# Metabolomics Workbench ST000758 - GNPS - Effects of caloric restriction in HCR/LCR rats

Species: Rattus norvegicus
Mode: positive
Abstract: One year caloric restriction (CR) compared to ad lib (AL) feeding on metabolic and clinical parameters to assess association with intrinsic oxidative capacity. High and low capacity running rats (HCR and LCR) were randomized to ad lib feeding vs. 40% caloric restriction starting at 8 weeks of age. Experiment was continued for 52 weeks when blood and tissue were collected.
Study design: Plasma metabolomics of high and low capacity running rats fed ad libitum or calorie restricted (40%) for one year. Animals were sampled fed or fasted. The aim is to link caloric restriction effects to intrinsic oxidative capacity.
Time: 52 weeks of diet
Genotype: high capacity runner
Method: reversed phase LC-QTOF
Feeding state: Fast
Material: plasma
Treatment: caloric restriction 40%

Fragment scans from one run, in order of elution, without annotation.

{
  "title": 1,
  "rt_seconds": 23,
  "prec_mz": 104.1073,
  "data": [[58.0640, 85], [59.0713, 8], [60.0800, 100]]
}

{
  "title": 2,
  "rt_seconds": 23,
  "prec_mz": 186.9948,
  "data": [[104.9921, 100], [112.8959, 20], [186.9945, 26]]
}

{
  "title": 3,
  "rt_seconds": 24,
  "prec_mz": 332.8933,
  "data": [[136.9399, 100], [234.9163, 83], [332.8939, 24]]
}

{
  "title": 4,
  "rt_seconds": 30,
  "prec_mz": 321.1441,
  "data": [[94.9313, 39], [136.9428, 18], [138.9424, 23], [149.1346, 11], [160.9004, 69], [162.9002, 15], [170.1226, 16], [172.9890, 11], [176.8719, 53], [200.9474, 17], [207.1633, 13], [238.8766, 14], [238.9428, 39], [239.0729, 14], [260.9490, 34], [261.1012, 15], [279.0373, 20], [280.0396, 100]]
}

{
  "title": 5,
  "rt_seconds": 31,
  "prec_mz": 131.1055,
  "data": [[69.0768, 6], [114.0928, 100], [115.0567, 15], [116.0618, 23]]
}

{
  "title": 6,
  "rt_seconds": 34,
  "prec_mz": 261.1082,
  "data": [[98.9756, 60], [99.9805, 14], [140.0036, 15], [141.0070, 8], [141.0377, 9], [159.0016, 15], [159.0360, 7], [159.9987, 15], [160.0387, 17], [177.0152, 5], [177.0419, 4], [177.0903, 5], [178.0484, 4], [201.0241, 7], [219.0680, 7], [226.1869, 7], [226.1934, 3], [261.1107, 100]]
}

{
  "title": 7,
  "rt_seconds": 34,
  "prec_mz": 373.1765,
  "data": [[135.1158, 5], [143.0865, 10], [147.1105, 12], [165.0773, 8], [273.1857, 10], [302.2242, 4], [355.1562, 8], [355.2692, 35], [356.1197, 19], [373.1762, 100]]
}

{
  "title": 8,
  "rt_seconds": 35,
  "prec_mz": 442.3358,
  "data": [[57.0399, 11], [59.0603, 5], [233.1796, 11], [425.3098, 44], [442.3340, 100]]
}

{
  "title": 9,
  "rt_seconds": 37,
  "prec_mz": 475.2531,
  "data": [[59.0610, 12], [60.0585, 6], [88.0730, 4], [88.0815, 6], [88.1138, 99], [89.1182, 37], [105.0686, 8], [119.0903, 10], [256.9661, 18], [363.1659, 16], [387.1795, 13], [412.9580, 6], [413.1302, 6], [415.2775, 31], [419.2298, 9], [432.9630, 17], [440.3326, 14], [475.2510, 100]]
}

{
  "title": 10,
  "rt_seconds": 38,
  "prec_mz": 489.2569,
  "data": [[74.1004, 22], [75.1005, 2], [102.1320, 52], [103.0866, 11], [103.1297, 5], [369.1917, 14], [489.2642, 100]]
}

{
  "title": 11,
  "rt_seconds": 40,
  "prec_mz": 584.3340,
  "data": [[104.1087, 6], [170.0934, 2], [170.1315, 3], [170.1558, 2], [184.0741, 17], [548.3036, 6], [548.3296, 3], [566.3203, 100], [584.3292, 64]]
}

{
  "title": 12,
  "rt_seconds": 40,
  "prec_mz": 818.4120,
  "data": [[119.0852, 10], [135.0809, 2], [281.1387, 4], [387.1800, 17], [404.2050, 9], [415.2084, 100], [432.2380, 48], [818.4078, 17]]
}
